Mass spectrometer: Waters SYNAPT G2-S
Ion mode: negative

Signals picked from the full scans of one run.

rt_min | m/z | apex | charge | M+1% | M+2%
10.70 | 833.425 | 2.0e3 | 1 | 65 | -
10.71 | 983.472 | 3.1e3 | 1 | 33 | -
10.71 | 934.448 | 3.0e3 | - | - | -
10.71 | 842.460 | 1.8e3 | 1 | 43 | -
10.71 | 808.414 | 1.6e3 | - | - | -
10.73 | 985.471 | 4.3e4 | 1 | 57 | 35
10.73 | 935.454 | 4.8e3 | 1 | 75 | -
10.73 | 845.425 | 2.5e3 | - | - | -
10.73 | 875.471 | 2.0e3 | - | - | -
10.75 | 961.470 | 8.7e3 | - | - | -
10.75 | 873.455 | 2.3e3 | - | - | -
10.75 | 812.532 | 2.3e3 | 1 | 58 | -
10.75 | 933.441 | 2.2e3 | - | - | -
10.75 | 841.434 | 1.6e3 | - | - | -
10.78 | 791.418 | 3.1e3 | 1 | 52 | -
10.78 | 747.562 | 2.7e3 | - | - | -
10.78 | 861.441 | 1.6e3 | - | - | -
10.80 | 889.449 | 4.1e3 | - | - | -
10.80 | 848.443 | 3.2e3 | - | - | -
10.80 | 817.445 | 1.9e3 | - | - | -
10.83 | 988.484 | 6.0e3 | - | - | -
10.83 | 984.468 | 1.7e3 | - | - | -
10.85 | 887.451 | 1.7e3 | 1 | 50 | -
10.86 | 891.459 | 1.8e3 | - | - | -
10.86 | 794.397 | 1.6e3 | 1 | 38 | -
10.88 | 822.428 | 1.9e3 | 1 | 54 | -
10.90 | 717.515 | 2.5e3 | - | - | -
10.91 | 793.394 | 2.9e3 | - | - | -
10.91 | 787.539 | 2.6e3 | - | - | -
10.93 | 588.465 | 1.3e4 | 1 | 37 | -
10.93 | 687.542 | 1.6e3 | - | - | -
10.95 | 821.424 | 3.1e3 | - | - | -
10.95 | 983.467 | 2.7e3 | - | - | -
10.97 | 790.429 | 2.4e3 | - | - | -
10.97 | 663.459 | 1.7e3 | - | - | -
11.01 | 847.439 | 5.4e3 | - | - | -
11.01 | 840.445 | 1.6e3 | 1 | 75 | -
11.03 | 741.509 | 3.7e3 | - | - | -
11.03 | 814.431 | 2.9e3 | - | - | -
11.03 | 887.456 | 1.8e3 | - | - | -
11.05 | 473.282 | 1.1e4 | 1 | 32 | 5
11.06 | 791.527 | 2.8e3 | - | - | -
11.10 | 715.492 | 1.9e3 | - | - | -
11.13 | 873.456 | 1.6e3 | - | - | -
11.15 | 816.444 | 2.3e3 | 1 | 74 | -
11.15 | 819.517 | 2.0e3 | 1 | 66 | -
11.15 | 590.468 | 1.8e3 | - | - | -
11.15 | 792.551 | 1.6e3 | 1 | 46 | -
11.17 | 791.534 | 4.0e3 | - | - | -
11.17 | 718.537 | 2.0e3 | - | - | -
11.19 | 766.534 | 3.2e3 | - | - | -
11.19 | 771.514 | 2.2e3 | - | - | -
11.19 | 772.583 | 2.1e3 | 1 | 46 | -
11.19 | 725.508 | 1.7e3 | - | - | -
11.21 | 721.500 | 1.1e4 | - | - | -
11.21 | 707.484 | 7.8e3 | 1 | 43 | -
11.21 | 691.492 | 6.8e3 | - | - | -
11.21 | 826.557 | 4.1e3 | 1 | 52 | -
11.21 | 759.516 | 3.9e3 | - | - | -
11.21 | 738.505 | 3.2e3 | - | - | -
11.21 | 817.556 | 2.5e3 | 1 | 51 | -
11.21 | 791.413 | 2.2e3 | - | - | -
11.21 | 705.503 | 2.1e3 | 1 | 49 | -
11.21 | 777.527 | 2.0e3 | 1 | 63 | -
11.21 | 762.511 | 1.8e3 | - | - | -
11.21 | 815.542 | 1.8e3 | - | - | -
11.21 | 910.625 | 1.8e3 | 1 | 45 | -
11.21 | 838.547 | 1.6e3 | - | - | -
11.21 | 768.547 | 1.6e3 | - | - | -
11.23 | 810.530 | 2.1e4 | - | - | -
11.23 | 789.525 | 1.3e4 | 1 | 53 | -
11.23 | 677.476 | 7.9e3 | 1 | 38 | 13
11.23 | 740.521 | 7.3e3 | 1 | 73 | -
11.23 | 745.500 | 7.0e3 | 1 | 45 | -
11.23 | 773.531 | 6.2e3 | 1 | 50 | -
11.23 | 723.497 | 5.0e3 | - | - | -
11.23 | 717.514 | 4.7e3 | - | - | -
11.23 | 694.473 | 3.3e3 | - | - | -
11.23 | 735.513 | 2.3e3 | - | - | -
11.23 | 465.303 | 2.3e3 | 1 | 34 | -
11.23 | 817.512 | 2.0e3 | - | - | -
11.23 | 802.560 | 1.8e3 | - | - | -
11.23 | 809.516 | 1.8e3 | - | - | -
11.23 | 679.453 | 1.6e3 | - | - | -
11.25 | 747.515 | 2.0e4 | 1 | 43 | -
11.25 | 714.506 | 1.0e4 | 1 | 53 | -
11.25 | 690.507 | 8.2e3 | - | - | -
11.25 | 888.620 | 7.5e3 | - | - | -
11.25 | 716.519 | 5.7e3 | - | - | -
11.25 | 731.520 | 3.8e3 | 1 | 52 | -
11.25 | 699.495 | 3.5e3 | - | - | -
11.25 | 676.490 | 3.5e3 | - | - | -
11.25 | 765.507 | 3.5e3 | 1 | 34 | -
11.25 | 705.470 | 2.3e3 | 1 | 49 | -
11.25 | 731.484 | 2.2e3 | 1 | 60 | -
11.25 | 743.539 | 2.0e3 | - | - | -
11.25 | 271.227 | 1.9e3 | - | - | -
11.25 | 762.534 | 1.7e3 | - | - | -
11.25 | 801.562 | 1.6e3 | - | - | -
11.25 | 806.543 | 1.6e3 | 1 | 64 | -
11.26 | 733.500 | 6.3e3 | 1 | 47 | -
11.26 | 775.545 | 5.0e3 | 1 | 45 | -
11.26 | 722.504 | 4.6e3 | - | - | -
11.26 | 803.542 | 3.6e3 | 1 | 48 | -
11.26 | 763.510 | 3.4e3 | - | - | -
11.26 | 793.511 | 3.2e3 | - | - | -
11.26 | 703.490 | 3.1e3 | 1 | 62 | -
11.26 | 760.516 | 3.0e3 | - | - | -
11.26 | 764.517 | 3.0e3 | - | - | -
11.26 | 729.505 | 2.8e3 | - | - | -
11.26 | 862.604 | 2.1e3 | 1 | 66 | -
11.26 | 815.432 | 1.9e3 | - | - | -
11.26 | 739.508 | 1.8e3 | - | - | -
11.26 | 673.479 | 1.8e3 | - | - | -
11.26 | 718.508 | 1.8e3 | - | - | -
11.26 | 804.574 | 1.8e3 | - | - | -
11.26 | 808.518 | 1.8e3 | - | - | -
11.26 | 795.518 | 1.7e3 | - | - | -
11.26 | 772.516 | 1.6e3 | - | - | -
11.28 | 834.523 | 2.1e4 | - | - | -
11.28 | 836.535 | 1.7e4 | 1 | 34 | -
11.28 | 693.469 | 8.9e3 | - | - | -
11.28 | 924.642 | 4.3e3 | 1 | 48 | -
11.28 | 692.495 | 2.9e3 | - | - | -
11.28 | 886.451 | 1.9e3 | - | - | -
11.28 | 746.559 | 1.7e3 | - | - | -
11.28 | 785.530 | 1.6e3 | - | - | -
11.28 | 807.510 | 1.6e3 | - | - | -
11.30 | 681.294 | 1.8e4 | - | - | -
11.30 | 786.527 | 1.1e4 | 1 | 59 | 18
11.30 | 744.552 | 1.0e4 | - | - | -
11.30 | 602.481 | 4.6e3 | 1 | 41 | -
11.30 | 761.529 | 4.4e3 | - | - | -
11.30 | 742.534 | 4.2e3 | - | - | -
11.30 | 719.485 | 3.9e3 | 1 | 49 | -
11.30 | 889.624 | 3.8e3 | 1 | 85 | 29
11.30 | 691.513 | 3.2e3 | - | - | -
11.30 | 860.589 | 2.2e3 | 1 | 46 | -
11.31 | 811.533 | 8.6e3 | - | - | -
11.31 | 758.604 | 3.0e3 | - | - | -
11.31 | 794.515 | 2.5e3 | - | - | -
11.31 | 819.523 | 2.0e3 | - | - | -
11.31 | 792.542 | 2.0e3 | - | - | -
11.31 | 682.633 | 1.8e3 | 1 | 49 | -
11.33 | 749.522 | 3.9e3 | - | - | -
11.33 | 724.497 | 2.1e3 | - | - | -
11.35 | 745.556 | 4.4e3 | - | - | -
11.35 | 717.507 | 3.7e3 | - | - | -
11.35 | 700.498 | 1.7e3 | - | - | -
11.35 | 813.540 | 1.7e3 | - | - | -
11.35 | 728.558 | 1.6e3 | - | - | -
11.41 | 741.524 | 2.6e3 | - | - | -
11.43 | 603.367 | 1.8e3 | - | - | -
11.45 | 717.523 | 3.0e3 | - | - | -
11.46 | 566.478 | 1.6e3 | 1 | 42 | -
11.51 | 279.233 | 4.3e3 | - | - | -
11.65 | 842.670 | 2.8e3 | - | - | -
11.74 | 942.595 | 1.6e3 | - | - | -
11.96 | 255.233 | 6.5e3 | 1 | 23 | -
11.99 | 662.441 | 1.8e3 | - | - | -
12.06 | 441.202 | 1.2e4 | - | - | -
12.11 | 661.438 | 3.7e3 | - | - | -
12.19 | 766.527 | 3.9e3 | - | - | -
12.19 | 666.603 | 3.4e3 | 1 | 53 | -
12.23 | 702.579 | 1.9e3 | 1 | 48 | -
12.25 | 767.531 | 2.3e3 | 1 | 43 | -
12.58 | 781.546 | 4.1e3 | - | - | -
12.63 | 680.618 | 6.7e3 | - | - | -
12.66 | 780.543 | 7.0e3 | - | - | -
12.66 | 726.623 | 2.8e3 | - | - | -
12.66 | 782.548 | 1.7e3 | 1 | 30 | -
12.73 | 652.587 | 8.2e3 | 1 | 40 | -
12.73 | 283.264 | 5.5e3 | 1 | 21 | -
12.73 | 716.592 | 5.0e3 | 1 | 39 | 27
12.73 | 688.563 | 3.8e3 | 1 | 44 | 43
12.73 | 715.581 | 3.2e3 | - | - | -
12.73 | 681.621 | 3.1e3 | - | - | -
12.73 | 698.593 | 2.9e3 | 1 | 48 | 15
12.73 | 743.613 | 2.7e3 | 1 | 48 | 23
12.73 | 383.189 | 2.4e3 | - | - | -
12.78 | 752.511 | 7.0e3 | 1 | 59 | 21
12.84 | 621.417 | 1.5e3 | 1 | 46 | 19
12.86 | 521.493 | 3.4e3 | 1 | 45 | 8
12.89 | 395.389 | 2.8e3 | 1 | 32 | -
12.96 | 100.934 | 2.1e3 | - | - | -
13.02 | 477.467 | 1.9e3 | - | - | -
13.11 | 654.602 | 1.5e3 | - | - | -
13.21 | 754.527 | 1.9e3 | 1 | 50 | 23
13.34 | 135.971 | 7.2e3 | - | - | -
13.36 | 141.924 | 9.7e4 | 1 | 9 | 2
13.36 | 168.990 | 5.0e3 | - | - | -
13.36 | 97.934 | 3.4e3 | - | - | -
13.36 | 139.929 | 3.3e3 | - | - | -
13.39 | 265.148 | 4.5e5 | 1 | 10 | -
13.39 | 421.226 | 1.6e5 | 1 | 17 | 5
13.39 | 251.132 | 3.7e4 | - | - | -
13.39 | 309.174 | 3.1e4 | - | - | -
13.39 | 353.200 | 1.4e4 | - | - | -
13.39 | 263.132 | 1.2e4 | - | - | -
13.39 | 161.914 | 3.3e3 | - | - | -
13.39 | 677.477 | 2.5e3 | - | - | -
13.39 | 235.101 | 2.5e3 | - | - | -
13.39 | 723.497 | 2.3e3 | 1 | 61 | -
13.39 | 761.529 | 1.6e3 | - | - | -
13.41 | 293.179 | 2.6e5 | 1 | 12 | -
13.41 | 216.854 | 1.6e5 | - | - | -
13.41 | 985.472 | 1.0e5 | 1 | 56 | 33
13.41 | 279.163 | 7.8e4 | 1 | 11 | -
13.41 | 307.195 | 4.3e4 | - | - | -
13.41 | 337.205 | 2.9e4 | - | - | -
13.41 | 217.854 | 2.5e4 | - | - | -
13.41 | 200.858 | 2.2e4 | - | - | -
13.41 | 321.210 | 2.1e4 | - | - | -
13.41 | 961.471 | 1.8e4 | 1 | 56 | 23
13.41 | 935.455 | 1.7e4 | 1 | 74 | 29
13.41 | 834.525 | 1.6e4 | - | - | -
13.41 | 934.450 | 1.6e4 | - | - | -
13.41 | 910.451 | 1.5e4 | - | - | -
13.41 | 311.168 | 1.5e4 | - | - | -
13.41 | 381.231 | 1.2e4 | - | - | -
13.41 | 214.859 | 1.1e4 | - | - | -
13.41 | 886.452 | 9.8e3 | 1 | 68 | 27
13.41 | 297.153 | 9.7e3 | - | - | -
13.41 | 351.221 | 9.1e3 | - | - | -
13.41 | 218.853 | 8.6e3 | - | - | -
13.41 | 323.189 | 7.3e3 | - | - | -
13.41 | 847.440 | 7.0e3 | 1 | 52 | 29
13.41 | 811.531 | 6.4e3 | - | - | -
13.41 | 325.184 | 5.7e3 | - | - | -
13.41 | 912.462 | 5.5e3 | - | - | -
13.41 | 959.458 | 4.5e3 | - | - | -
13.41 | 395.247 | 4.3e3 | - | - | -
13.41 | 821.423 | 4.2e3 | 1 | 34 | 34
13.41 | 889.450 | 4.1e3 | 1 | 61 | -
13.41 | 367.216 | 4.1e3 | - | - | -
13.41 | 791.425 | 4.1e3 | 1 | 37 | -
13.41 | 933.443 | 4.0e3 | - | - | -
13.41 | 777.400 | 3.5e3 | 1 | 39 | -
13.41 | 790.431 | 3.4e3 | - | - | -
13.41 | 816.443 | 3.2e3 | - | - | -
13.41 | 807.412 | 3.2e3 | - | - | -
13.41 | 814.431 | 2.9e3 | 1 | 62 | -
13.41 | 844.477 | 2.5e3 | 1 | 68 | -
13.41 | 699.494 | 2.5e3 | 1 | 36 | -
13.41 | 740.522 | 2.4e3 | 1 | 57 | -
13.41 | 840.446 | 2.4e3 | - | - | -
13.41 | 776.416 | 2.1e3 | - | - | -
13.41 | 707.486 | 2.1e3 | 1 | 42 | -
13.41 | 833.423 | 2.0e3 | - | - | -
13.41 | 845.427 | 1.9e3 | 1 | 66 | -
13.41 | 875.470 | 1.9e3 | - | - | -
13.41 | 775.545 | 1.7e3 | - | - | -
13.41 | 888.621 | 1.7e3 | 1 | 49 | -
13.41 | 762.401 | 1.6e3 | 1 | 56 | -
13.41 | 842.460 | 1.5e3 | - | - | -
13.42 | 116.928 | 1.1e5 | - | - | -
13.42 | 134.895 | 4.2e4 | - | - | -
13.42 | 199.851 | 3.1e4 | - | - | -
13.42 | 136.892 | 1.3e4 | - | - | -
13.42 | 99.926 | 1.0e4 | - | - | -
13.42 | 117.929 | 9.2e3 | - | - | -
13.42 | 275.169 | 7.8e3 | - | - | -
13.42 | 578.218 | 5.6e3 | 1 | 49 | -
13.42 | 896.457 | 4.1e3 | 1 | 59 | -
13.42 | 135.895 | 4.0e3 | - | - | -
13.42 | 114.934 | 3.0e3 | - | - | -
13.42 | 118.927 | 2.9e3 | - | - | -
13.42 | 714.255 | 2.7e3 | 1 | 37 | -
13.42 | 455.241 | 2.5e3 | - | - | -
13.42 | 583.197 | 2.5e3 | - | - | -
13.42 | 600.202 | 1.9e3 | 1 | 30 | -
13.44 | 483.272 | 6.4e3 | 1 | 23 | -
13.44 | 469.256 | 2.8e3 | - | - | -
13.44 | 500.277 | 2.6e3 | 1 | 29 | -
13.44 | 776.383 | 2.4e3 | 1 | 35 | -
13.46 | 885.547 | 2.4e5 | 1 | 46 | 25
13.46 | 861.547 | 4.3e4 | 1 | 45 | 13
13.46 | 796.532 | 2.8e4 | 1 | 42 | 11
13.46 | 835.531 | 2.4e4 | 1 | 54 | 17
13.46 | 810.535 | 2.3e4 | 1 | 38 | 18
13.46 | 478.293 | 1.2e4 | 1 | 24 | 6
13.46 | 859.531 | 8.7e3 | 1 | 45 | -
13.46 | 786.527 | 8.0e3 | 1 | 51 | 17
13.46 | 833.515 | 7.8e3 | - | - | -
13.46 | 614.330 | 5.9e3 | 1 | 27 | 9
13.46 | 782.516 | 5.3e3 | 1 | 47 | 18
13.46 | 1025.464 | 3.8e3 | 1 | 71 | 35
13.46 | 883.531 | 3.8e3 | 1 | 63 | -
13.46 | 880.661 | 3.6e3 | - | - | -
13.46 | 911.561 | 3.5e3 | 1 | 46 | -
13.46 | 909.548 | 3.2e3 | 1 | 52 | -
13.46 | 194.906 | 3.0e3 | - | - | -
13.46 | 452.277 | 2.7e3 | 1 | 21 | -
13.46 | 476.277 | 2.1e3 | - | - | -
13.46 | 857.513 | 1.9e3 | 1 | 72 | -
13.46 | 871.532 | 1.8e3 | 1 | 46 | -
13.46 | 899.563 | 1.6e3 | 1 | 69 | -
13.48 | 953.534 | 5.5e3 | 1 | 58 | -
13.48 | 832.604 | 2.5e3 | 1 | 44 | -
13.48 | 718.609 | 2.1e3 | - | - | -
13.48 | 929.535 | 1.6e3 | 1 | 46 | -
13.49 | 844.685 | 5.7e3 | 1 | 53 | -
13.49 | 682.633 | 3.6e3 | 1 | 49 | 13
13.49 | 890.690 | 2.6e3 | 1 | 60 | 20
13.49 | 816.654 | 2.1e3 | 1 | 57 | -
13.49 | 831.663 | 1.9e3 | - | - | -
13.49 | 654.603 | 1.8e3 | - | - | -
13.49 | 830.670 | 1.8e3 | - | - | -
13.49 | 546.280 | 1.6e3 | 1 | 35 | -
13.49 | 728.638 | 1.6e3 | 1 | 44 | -
13.51 | 680.617 | 1.7e3 | 1 | 46 | -
13.57 | 296.616 | 5.1e3 | 2 | 35 | -
13.59 | 274.885 | 2.9e3 | 1 | 15 | -
13.59 | 206.898 | 2.2e3 | 1 | 13 | -
13.64 | 342.873 | 2.0e3 | 1 | 19 | -
13.71 | 248.960 | 5.5e4 | 1 | 4 | 1
13.71 | 316.948 | 4.9e4 | 1 | 5 | 2
13.71 | 384.935 | 3.7e4 | 1 | 6 | 2
13.71 | 452.922 | 3.6e4 | 1 | 7 | 2
13.71 | 520.909 | 2.9e4 | 1 | 8 | 2
13.71 | 588.897 | 2.7e4 | 1 | 9 | 4
13.71 | 656.884 | 1.4e4 | 1 | 11 | -
13.71 | 724.871 | 1.0e4 | 1 | 12 | 7
13.71 | 792.857 | 9.2e3 | 1 | 14 | -
13.71 | 860.844 | 7.8e3 | 1 | 13 | -
13.71 | 928.831 | 6.5e3 | 1 | 18 | -
13.71 | 996.818 | 4.7e3 | - | - | -
13.71 | 1064.805 | 3.8e3 | - | - | -
13.71 | 970.811 | 2.6e3 | - | - | -
13.71 | 514.892 | 2.4e3 | - | - | -
13.71 | 962.824 | 2.4e3 | - | - | -
13.71 | 1132.792 | 2.3e3 | - | - | -
13.71 | 894.836 | 2.1e3 | - | - | -
13.71 | 826.850 | 1.7e3 | - | - | -
13.71 | 582.879 | 1.7e3 | 1 | 13 | -
13.71 | 1072.792 | 1.6e3 | - | - | -
13.73 | 112.986 | 4.1e4 | 1 | 2 | -
13.73 | 180.973 | 1.7e4 | 1 | 3 | -
13.73 | 604.871 | 5.3e3 | 1 | 9 | -
13.73 | 740.845 | 4.3e3 | - | - | -
13.73 | 808.832 | 4.2e3 | 1 | 15 | -
13.73 | 944.805 | 3.9e3 | - | - | -
13.73 | 672.858 | 3.7e3 | 1 | 11 | 13
13.73 | 876.818 | 3.6e3 | - | - | -
13.73 | 1012.792 | 3.6e3 | - | - | -
13.73 | 902.825 | 2.9e3 | - | - | -
13.73 | 936.818 | 2.8e3 | - | - | -
13.73 | 1080.779 | 2.6e3 | - | - | -
13.73 | 1148.765 | 2.3e3 | - | - | -
13.73 | 1004.805 | 2.2e3 | - | - | -
13.73 | 834.838 | 2.1e3 | - | - | -
13.76 | 536.883 | 4.4e3 | - | - | -
13.76 | 468.896 | 3.2e3 | - | - | -
13.76 | 400.909 | 1.9e3 | - | - | -
13.76 | 332.921 | 1.7e3 | - | - | -
13.77 | 310.931 | 2.8e3 | - | - | -
13.77 | 446.905 | 2.3e3 | 1 | 11 | -
13.79 | 378.918 | 3.9e3 | 1 | 7 | -
13.89 | 242.943 | 4.3e3 | 1 | 6 | -
13.97 | 328.903 | 1.7e3 | - | - | -
14.01 | 158.979 | 2.2e3 | 1 | 16 | 17
14.01 | 390.874 | 1.6e3 | - | - | -
14.02 | 322.887 | 6.7e3 | 1 | 10 | 36
14.02 | 340.859 | 4.3e3 | - | - | -
14.02 | 344.836 | 3.5e3 | - | - | -
14.02 | 342.855 | 3.0e3 | - | - | -
14.02 | 192.929 | 2.6e3 | - | - | -
14.02 | 346.832 | 2.4e3 | - | - | -
14.02 | 232.891 | 2.3e3 | - | - | -
14.02 | 288.936 | 2.2e3 | 1 | 16 | -
14.02 | 312.863 | 2.2e3 | - | - | -
14.02 | 250.864 | 2.0e3 | - | - | -
14.02 | 538.804 | 2.0e3 | - | - | -
14.02 | 252.861 | 2.0e3 | - | - | -
14.02 | 470.818 | 1.9e3 | - | - | -
14.02 | 276.881 | 1.8e3 | - | - | -
14.02 | 319.889 | 1.7e3 | - | - | -
14.02 | 540.800 | 1.6e3 | - | - | -
14.02 | 326.863 | 1.6e3 | - | - | -
14.02 | 278.897 | 1.6e3 | - | - | -
14.04 | 190.929 | 2.8e3 | - | - | -
14.06 | 304.914 | 1.5e4 | 1 | 7 | -
14.06 | 320.886 | 3.1e3 | - | - | -
14.08 | 174.956 | 2.7e4 | 1 | 3 | 1
14.08 | 130.966 | 6.5e3 | - | - | -
14.08 | 146.961 | 2.8e3 | - | - | -
14.08 | 324.863 | 2.2e3 | - | - | -
14.08 | 434.871 | 1.6e3 | - | - | -
14.08 | 372.901 | 1.6e3 | - | - | -
14.09 | 242.943 | 4.6e3 | 1 | 7 | -
14.09 | 310.931 | 2.3e3 | - | - | -
14.09 | 440.888 | 2.0e3 | - | - | -
14.09 | 460.838 | 1.6e3 | - | - | -
14.16 | 378.918 | 2.3e3 | 1 | 10 | -
14.21 | 316.947 | 2.2e3 | - | - | -
